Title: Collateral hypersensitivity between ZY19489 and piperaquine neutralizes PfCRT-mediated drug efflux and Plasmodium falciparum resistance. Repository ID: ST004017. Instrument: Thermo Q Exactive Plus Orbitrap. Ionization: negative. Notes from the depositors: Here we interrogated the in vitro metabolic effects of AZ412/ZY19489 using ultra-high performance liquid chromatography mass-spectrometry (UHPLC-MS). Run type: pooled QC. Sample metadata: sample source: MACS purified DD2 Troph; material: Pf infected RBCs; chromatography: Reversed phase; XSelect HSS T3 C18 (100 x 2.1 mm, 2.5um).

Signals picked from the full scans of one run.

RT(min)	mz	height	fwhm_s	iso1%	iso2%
0.06	87.045	5.9e6	3	-	-
0.10	87.045	5.6e6	3	-	-
0.10	140.108	6.9e5	56	-	-
0.15	159.102	1.3e6	6	-	-
0.15	157.087	9.2e5	6	-	-
0.16	87.045	5.7e6	3	-	-
0.16	141.017	8.8e5	6	-	-
0.18	87.045	5.6e6	2	-	-
0.22	87.045	5.4e6	3	-	-
0.27	87.045	5.1e6	4	-	-
0.29	87.045	5.2e6	3	-	-
0.29	156.103	1.3e6	13	-	-
0.29	155.071	1.3e6	13	-	-
0.36	87.045	4.5e6	3	-	-
0.38	87.045	5.3e6	9	-	-
0.43	87.045	5.7e6	7	-	-
0.52	141.092	8.4e5	62	-	-
0.55	87.045	5.4e6	10	-	-
0.72	87.045	5.3e6	6	-	-
0.73	159.102	1.5e6	58	-	-
0.73	141.017	1.1e6	39	-	-
0.75	87.045	4.2e6	4	-	-
0.76	87.045	4.6e6	3	-	-
0.81	87.045	5.4e6	6	-	-
0.82	201.025	8.9e5	5	6	15
0.83	157.087	1.0e6	425	-	-
0.87	141.017	1.8e7	3	-	-
0.91	127.001	6.8e5	26	4	-
1.05	141.017	3.1e7	4	-	-
1.09	141.017	3.7e7	5	0	-
1.16	141.017	4.6e7	5	0	1
1.16	305.023	9.6e6	12	9	-
1.16	223.020	9.2e6	15	7	2
1.16	387.026	6.4e6	10	10	2
1.16	469.029	3.5e6	9	14	2
1.16	551.032	2.5e6	8	14	3
1.16	142.020	2.1e6	20	2	-
1.16	320.997	2.0e6	12	9	7
1.16	485.003	1.6e6	9	13	5
1.16	567.006	1.5e6	8	16	7
1.16	633.036	1.4e6	8	16	4
1.16	715.039	1.0e6	6	20	5
1.16	649.010	9.8e5	8	16	6
1.16	731.013	8.2e5	5	20	5
1.17	403.000	2.1e6	10	10	6
1.17	156.991	1.6e6	20	4	8
1.18	87.045	6.3e6	5	-	-
1.19	156.103	1.4e6	365	-	-
1.22	87.045	6.5e6	5	-	-
1.26	145.062	1.6e6	2	-	-
1.27	87.045	4.4e6	2	-	-
1.27	227.065	6.4e5	4	8	-
1.28	131.046	8.7e5	5	6	-
1.29	145.062	3.2e6	4	6	-
1.30	319.094	1.3e6	8	11	4
1.33	497.172	1.4e6	7	16	8
1.34	237.091	4.1e7	4	9	5
1.35	417.155	8.4e6	8	14	4
1.35	179.056	3.7e6	8	7	1
1.35	181.072	3.3e6	8	7	2
1.35	239.077	1.7e6	8	9	2
1.36	419.170	5.5e6	7	16	4
1.39	475.190	5.4e6	8	17	2
1.42	161.045	8.2e5	17	8	-
1.44	140.012	1.4e6	2	-	-
1.45	420.158	8.8e5	6	12	4
1.47	87.045	4.2e6	3	-	-
1.48	242.080	4.6e6	9	8	1
1.48	168.043	1.2e6	9	5	-
1.49	140.012	3.3e6	4	-	-
1.49	323.078	7.4e5	7	18	-
1.53	87.045	5.4e6	5	-	-
1.55	141.017	1.8e6	15	-	-
1.60	87.045	5.5e6	13	-	-
1.60	308.208	6.8e5	355	15	-
1.63	159.102	1.4e6	358	-	-
1.65	116.072	1.6e6	2	-	-
1.67	141.017	1.6e6	6	-	-
1.70	116.072	2.2e6	3	8	-
1.82	87.045	4.9e6	9	-	-
1.86	141.017	1.5e6	45	-	-
1.92	87.045	4.6e6	3	-	-
1.97	87.045	4.4e6	3	-	-
1.98	141.092	7.5e5	361	-	-
2.03	87.045	4.5e6	3	-	-
2.07	148.044	1.5e6	6	5	4
2.22	87.045	4.5e6	5	-	-
2.35	87.045	4.3e6	6	-	-
2.39	87.045	4.4e6	5	-	-
2.54	130.087	1.7e6	3	-	-
2.61	130.087	4.1e6	6	8	1
2.74	87.045	4.4e6	3	-	-
2.81	87.045	4.3e6	8	-	-
2.82	130.087	4.3e6	6	9	1
2.86	87.045	4.4e6	3	-	-
2.90	87.045	4.5e6	3	-	-
2.93	87.045	3.2e6	3	-	-
2.97	180.067	2.3e6	7	9	1
3.00	87.045	4.5e6	6	-	-
3.09	135.031	2.4e6	4	-	-
3.14	135.031	2.9e6	6	5	-
3.20	87.045	4.2e6	6	-	-
3.32	87.045	3.8e6	4	-	-
3.40	87.045	4.1e6	7	-	-
3.51	146.046	1.8e6	3	-	-
3.54	146.046	6.4e6	2	-	-
3.64	87.045	4.1e6	6	-	-
3.65	147.049	2.1e6	2	2	1
3.67	146.046	3.7e7	7	0	-
3.67	147.049	2.1e6	7	2	-
3.67	128.035	7.4e5	11	-	-
3.68	315.081	8.9e5	13	-	-
3.68	160.935	6.9e5	18	-	-
3.80	87.045	4.2e6	4	-	-
3.92	87.045	3.7e6	3	-	-
4.02	87.045	4.3e6	4	-	-
4.04	132.030	1.1e6	3	-	-
4.06	229.083	6.4e5	10	11	-
4.08	132.030	4.0e6	3	-	-
4.11	87.045	4.0e6	6	-	-
4.18	87.045	3.4e6	3	-	-
4.19	132.030	8.9e6	8	5	1
4.23	87.045	4.1e6	3	-	-
4.29	87.045	3.8e6	3	-	-
4.36	87.045	4.0e6	8	-	-
4.57	87.045	4.1e6	10	-	-
4.71	87.045	3.8e6	3	-	-
4.76	87.045	3.7e6	3	-	-
4.84	87.045	4.0e6	8	-	-
4.93	87.045	3.6e6	6	-	-
5.00	87.045	3.8e6	5	-	-
5.61	195.051	1.2e6	6	6	2
5.63	425.081	6.9e5	6	13	8
6.10	87.045	3.2e6	3	5	1
6.15	87.045	3.6e6	8	-	-
6.19	87.045	3.4e6	11	-	-
6.38	164.072	9.6e5	3	-	-
6.46	164.072	3.3e6	7	10	-
6.52	87.045	3.2e6	7	-	-
6.58	141.017	9.9e5	144	-	-
6.62	87.045	2.4e6	3	-	-
6.72	141.017	1.2e6	13	-	-
6.85	87.045	2.6e6	2	-	-
6.87	141.017	1.2e6	3	-	-
7.09	445.053	2.4e6	7	11	2
7.14	141.017	1.6e6	9	5	1
7.15	217.003	6.4e5	45	-	-
7.18	96.970	6.5e5	2	-	-
7.21	96.970	4.7e6	2	-	-
7.22	96.970	7.4e6	3	-	-
7.23	96.969	1.2e7	2	-	-
7.26	96.970	2.7e7	2	-	-
7.26	196.895	1.4e6	5	-	-
7.27	96.970	2.9e7	4	-	-
7.27	140.977	6.7e5	5	-	-
7.29	96.970	4.8e7	3	-	-
7.31	155.071	6.4e5	3	-	-
7.34	96.969	7.6e7	3	0	1
7.34	196.950	1.1e6	10	-	-
7.34	140.976	1.1e6	6	-	-
7.35	176.936	1.7e7	10	0	2
7.36	390.900	9.9e6	10	1	-
7.36	488.877	3.5e6	9	-	-
7.36	586.854	1.7e6	9	-	-
7.36	294.927	9.1e5	10	-	-
7.37	194.946	6.9e7	11	0	-
7.37	292.923	3.5e7	10	-	-
7.37	116.928	1.2e6	16	-	-
7.38	96.970	7.2e7	3	0	-
7.38	87.045	2.4e6	5	-	-
7.44	172.098	1.2e6	5	7	-
7.44	232.119	6.6e5	6	11	-
7.45	96.970	4.5e7	5	-	-
7.46	196.895	1.2e6	11	-	-
7.53	259.022	2.8e6	6	7	-
7.53	356.999	6.7e5	6	7	-
7.54	89.024	1.5e6	9	4	-
7.59	141.017	1.6e6	10	5	-
7.60	153.015	7.9e5	10	-	-
7.65	134.895	1.7e6	6	-	-
7.65	132.946	1.4e6	15	-	-
7.65	177.040	6.9e5	6	7	-
7.71	146.046	1.5e6	5	5	-
7.72	96.970	2.3e6	12	-	-
7.73	289.033	1.1e6	7	8	2
7.82	256.160	1.6e6	10	14	70
7.83	200.098	2.6e6	15	9	70
7.86	89.024	1.9e7	2	-	-
7.87	89.024	3.2e7	2	4	1
7.88	87.045	2.1e6	11	-	-
7.88	197.808	2.0e6	7	2	45
7.88	195.811	1.5e6	8	2	-
7.89	89.024	4.0e7	4	0	1
7.89	137.023	3.5e6	4	3	-
7.89	135.027	2.0e6	2	4	2
7.89	136.026	8.4e5	4	4	13
7.90	187.042	4.8e6	4	6	1
7.90	115.021	1.8e6	3	3	-
7.90	186.045	1.2e6	4	7	25
7.91	135.027	2.3e6	4	4	1
7.92	89.024	3.4e7	3	0	-
7.95	87.045	2.2e6	2	-	-
7.96	128.035	1.3e6	2	-	-
7.98	171.006	2.3e6	10	3	1
8.00	128.035	3.3e6	4	6	1
8.02	87.045	2.3e6	6	-	-
8.03	89.024	5.1e6	21	-	-
8.03	144.030	6.8e5	6	-	-
8.08	141.017	1.7e6	10	-	-
8.11	87.045	2.2e6	7	-	-
8.15	87.045	1.9e6	4	-	-
8.19	153.015	7.8e5	81	-	-
8.24	141.017	2.2e6	4	-	-
8.24	87.045	2.1e6	4	-	-
8.28	87.045	2.8e6	5	-	-
8.28	141.017	2.8e6	5	-	-
8.35	89.024	2.3e6	3	-	-
8.38	87.045	2.5e6	8	-	-
8.38	155.071	1.1e6	104	-	-
8.45	87.045	2.6e6	2	-	-
8.47	141.017	2.7e6	4	-	-
8.52	121.029	7.4e5	100	-	-
8.53	141.017	2.9e6	4	-	-
8.56	89.024	2.2e6	6	-	-
8.57	141.017	2.7e6	4	-	-
8.60	103.040	7.7e5	96	5	-
8.63	87.045	2.9e6	12	-	-
8.67	203.083	9.7e5	6	12	-
8.69	89.024	2.2e6	14	-	-
8.72	87.045	3.5e6	8	-	-
8.73	306.077	4.2e6	8	11	5
8.80	141.017	2.9e6	8	-	-
8.88	89.024	1.8e6	11	-	-
9.03	141.017	3.1e6	23	-	-
9.19	218.140	7.2e5	104	-	-
9.23	141.017	2.9e6	8	-	-
9.43	146.966	1.0e6	8	-	-
9.44	87.045	3.1e6	4	-	-
9.44	326.193	9.2e5	10	13	-
9.47	87.045	3.5e6	5	-	-
9.50	141.017	2.8e6	14	-	-
9.78	141.017	1.3e6	29	-	-
10.10	662.103	5.4e6	8	24	5
10.32	141.017	1.3e6	3	-	-
10.33	214.181	6.7e5	5	-	-
10.42	141.017	1.4e6	5	-	-
10.43	159.103	7.1e5	26	-	-
10.56	214.181	8.1e5	12	-	-
10.56	159.103	7.0e5	5	-	-
10.74	141.017	1.5e6	23	-	-
10.74	214.181	9.8e5	13	-	-
10.74	159.103	7.1e5	7	-	-
10.80	155.072	6.4e5	17	-	-
10.90	214.181	1.1e6	11	-	-
10.90	155.072	6.7e5	9	-	-
10.91	159.103	7.9e5	5	-	-
11.07	159.103	7.9e5	9	-	-
11.07	155.072	6.7e5	9	-	-
11.08	214.181	1.1e6	18	-	-
11.19	141.017	1.6e6	14	-	-
11.19	155.072	6.7e5	11	-	-
11.28	323.029	1.2e6	7	10	2
11.28	159.103	7.6e5	11	-	-
11.29	141.017	1.6e6	9	-	-
11.48	155.072	6.9e5	14	-	-
11.52	362.051	8.5e5	6	12	2
11.53	347.040	3.0e6	6	11	2
11.54	141.017	1.6e6	13	-	-
11.54	214.181	8.1e5	3	-	-
11.57	141.017	1.8e6	9	-	-
11.65	214.181	9.6e5	18	-	-
11.73	141.017	1.6e6	3	-	-
11.75	159.103	7.9e5	16	-	-
11.75	155.072	6.8e5	6	-	-
11.79	218.140	7.8e5	63	-	-
11.82	141.017	1.8e6	5	-	-
11.87	158.025	1.2e6	3	1	-
11.88	317.058	2.7e6	6	8	4
11.90	141.017	1.5e6	2	-	-
11.91	159.103	8.8e5	9	-	-
11.91	214.181	8.6e5	4	-	-
11.92	141.017	1.8e6	5	-	-
11.92	155.071	7.4e5	13	-	-
11.98	159.103	8.1e5	4	-	-
11.99	214.181	8.0e5	46	-	-
12.00	261.038	6.4e5	6	7	-
12.08	346.056	1.3e6	7	11	1
12.14	159.103	8.5e5	10	-	-
12.14	172.098	7.7e5	41	-	-
12.14	155.071	7.6e5	10	-	-
12.17	173.082	7.4e5	22	-	-
12.21	233.103	2.2e6	35	11	-
12.22	141.017	1.9e6	10	-	-
12.22	218.140	8.3e5	24	-	-
12.24	141.017	1.6e6	2	-	-
12.29	117.019	8.7e5	2	-	-
12.33	117.019	5.3e6	4	-	-
12.37	218.140	9.0e5	5	-	-
12.38	117.019	5.8e6	5	4	1
12.41	217.003	1.0e6	5	-	-
12.41	218.140	9.4e5	3	-	-
12.42	141.017	2.0e6	12	-	-
12.50	217.003	1.1e6	8	8	2
12.50	159.103	8.3e5	25	-	-
12.50	155.071	7.7e5	33	-	-
12.63	218.140	9.6e5	14	-	-
12.68	218.140	9.7e5	18	-	-
12.68	372.142	8.4e5	7	17	-
12.68	159.103	8.3e5	8	-	-
12.69	141.017	1.7e6	5	-	-
12.69	172.098	1.1e6	28	-	-
12.69	141.056	8.0e5	40	8	-
12.73	332.147	6.8e5	7	15	-
12.78	141.017	1.6e6	5	-	-
12.93	155.071	8.1e5	14	-	-
12.97	172.098	1.0e6	30	-	-
12.97	159.103	9.1e5	16	-	-
12.99	191.093	1.1e6	5	-	-
13.05	191.093	1.6e6	4	-	-
13.06	275.089	6.5e5	6	11	-
13.09	138.056	8.2e5	5	8	-
13.11	191.093	2.2e6	4	-	-
13.11	141.017	1.6e6	16	-	-
13.11	218.140	8.3e5	15	-	-
13.11	155.071	8.3e5	13	-	-
13.19	191.093	2.8e6	4	9	1
13.19	247.057	8.8e5	6	9	-
13.24	175.036	4.5e6	5	6	1
13.24	132.030	1.7e6	6	4	1
13.27	214.181	8.8e5	35	-	-
13.34	133.014	1.3e6	4	-	-
13.34	214.181	9.0e5	7	-	-
13.34	218.140	8.2e5	19	-	-
13.34	363.035	7.6e5	6	11	-
13.39	247.025	9.8e5	3	5	-
13.41	133.014	1.6e7	4	5	1
13.41	246.028	7.4e5	6	5	54
13.43	247.025	9.3e5	5	-	-
13.43	115.004	9.1e5	7	4	-
13.43	214.181	9.0e5	5	-	-
13.45	133.014	1.6e7	5	0	1
13.49	611.145	1.3e7	7	25	7
13.49	147.030	1.3e6	6	5	-
13.50	305.069	1.2e6	7	21	-
13.56	218.140	8.3e5	8	-	-
13.65	261.073	1.0e6	6	10	-
13.67	141.017	1.6e6	18	-	-
13.68	155.071	8.1e5	31	-	-
13.71	191.093	1.3e6	8	-	-
13.73	528.268	1.1e6	6	26	4
13.73	159.103	8.3e5	7	-	-
13.73	217.003	6.9e5	5	-	-
13.76	129.019	1.5e6	7	6	1
13.76	145.014	9.0e5	2	-	-
13.77	218.140	8.2e5	4	-	-
13.78	191.093	3.6e6	4	-	-
13.81	145.014	4.4e6	4	5	1
13.83	145.014	3.8e6	6	6	1
13.84	191.093	6.9e6	7	9	1
13.84	218.140	8.7e5	8	-	-
13.84	217.003	7.8e5	16	6	-
13.87	161.082	6.4e5	11	8	-
13.89	174.957	1.3e6	11	-	-
13.91	145.051	7.3e5	7	7	-
13.97	565.048	4.3e6	6	17	4
14.00	606.075	3.3e6	7	19	4
14.00	275.018	7.0e5	7	7	-
14.03	174.957	7.1e6	4	-	-
14.05	156.946	1.5e6	2	-	-
14.06	191.092	1.5e6	6	-	-
14.08	174.956	7.6e7	2	-	-
14.08	200.953	1.2e6	3	-	-
14.10	184.985	1.4e7	3	4	2
14.10	210.982	1.5e6	3	-	-
14.12	174.956	1.1e8	7	1	1
14.12	350.921	5.1e7	7	2	2
14.12	526.885	2.2e7	7	3	3
14.12	156.946	1.4e7	8	1	1
14.12	360.950	7.0e6	6	5	2
14.12	702.849	5.5e6	6	5	4
14.12	358.907	2.0e6	6	2	2
14.12	338.989	1.8e6	10	7	-
14.12	200.953	1.4e6	5	-	-
14.12	143.071	1.1e6	40	8	-
14.12	514.953	1.1e6	7	10	-
14.12	138.971	8.4e5	6	-	-
14.12	212.978	7.8e5	6	4	-
14.12	534.870	7.1e5	7	-	-
14.13	370.979	2.6e6	5	8	3
14.13	374.879	2.2e6	8	3	3
14.13	536.913	1.3e6	6	7	4
14.13	550.843	1.1e6	6	-	-
14.13	878.813	8.3e5	6	8	5
14.13	726.807	7.0e5	6	-	-
14.16	403.832	7.0e5	22	-	-
14.17	274.981	8.6e5	5	5	-
14.17	214.181	7.8e5	41	-	-
14.22	214.181	1.2e6	3	-	-
14.22	191.020	9.6e5	3	-	-
14.22	191.092	9.4e5	14	-	-
